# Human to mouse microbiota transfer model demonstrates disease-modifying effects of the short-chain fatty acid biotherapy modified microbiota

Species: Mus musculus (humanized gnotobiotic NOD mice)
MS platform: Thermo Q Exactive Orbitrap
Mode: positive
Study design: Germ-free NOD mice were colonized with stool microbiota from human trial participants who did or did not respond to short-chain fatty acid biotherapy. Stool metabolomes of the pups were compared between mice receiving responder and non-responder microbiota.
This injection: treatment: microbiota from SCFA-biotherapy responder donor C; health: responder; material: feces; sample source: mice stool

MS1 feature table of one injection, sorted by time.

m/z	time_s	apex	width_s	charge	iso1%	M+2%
260.197	774	4.7e6	20	-	-	-
174.088	774	3.0e6	13	-	-	-
104.071	774	2.3e6	20	-	-	-
248.125	774	2.1e6	16	-	-	-
304.102	774	1.4e6	22	-	-	-
184.072	774	1.2e6	17	-	-	-
196.059	774	1.0e6	22	-	-	-
192.087	775	5.1e6	27	-	-	-
269.113	775	3.3e6	25	-	-	-
321.130	775	2.7e6	19	-	-	-
343.112	775	2.5e6	21	-	-	-
405.163	775	1.1e6	29	-	-	-
281.635	776	2.1e6	19	-	-	-
292.139	776	1.9e6	19	-	-	-
329.118	776	1.1e6	18	-	-	-
246.098	777	2.5e6	34	-	-	-
162.136	778	1.3e6	9	-	-	-
356.157	778	1.1e6	12	-	-	-
275.137	779	1.6e6	21	-	-	-
162.127	779	1.4e6	12	-	-	-
347.125	780	2.0e6	37	-	-	-
564.214	780	1.3e6	18	-	-	-
163.072	780	1.1e6	35	-	-	-
188.104	780	4.1e6	23	-	-	-
342.140	780	2.9e6	49	-	-	-
569.170	780	2.7e6	13	1	26	-
367.028	780	2.3e6	15	-	-	-
350.097	780	2.2e6	16	-	-	-
161.093	780	1.9e6	20	-	-	-
265.112	780	1.8e6	19	-	-	-
234.109	780	1.1e6	18	-	-	-
161.137	780	1.1e6	16	-	-	-
248.028	780	1.1e6	14	-	-	-
332.146	780	1.1e6	22	-	-	-
206.103	781	4.3e6	48	-	-	-
260.113	781	3.3e6	16	-	-	-
288.107	781	2.8e6	31	-	-	-
319.163	781	2.3e6	11	-	-	-
439.187	781	1.8e6	46	-	-	-
218.139	781	1.6e6	24	-	-	-
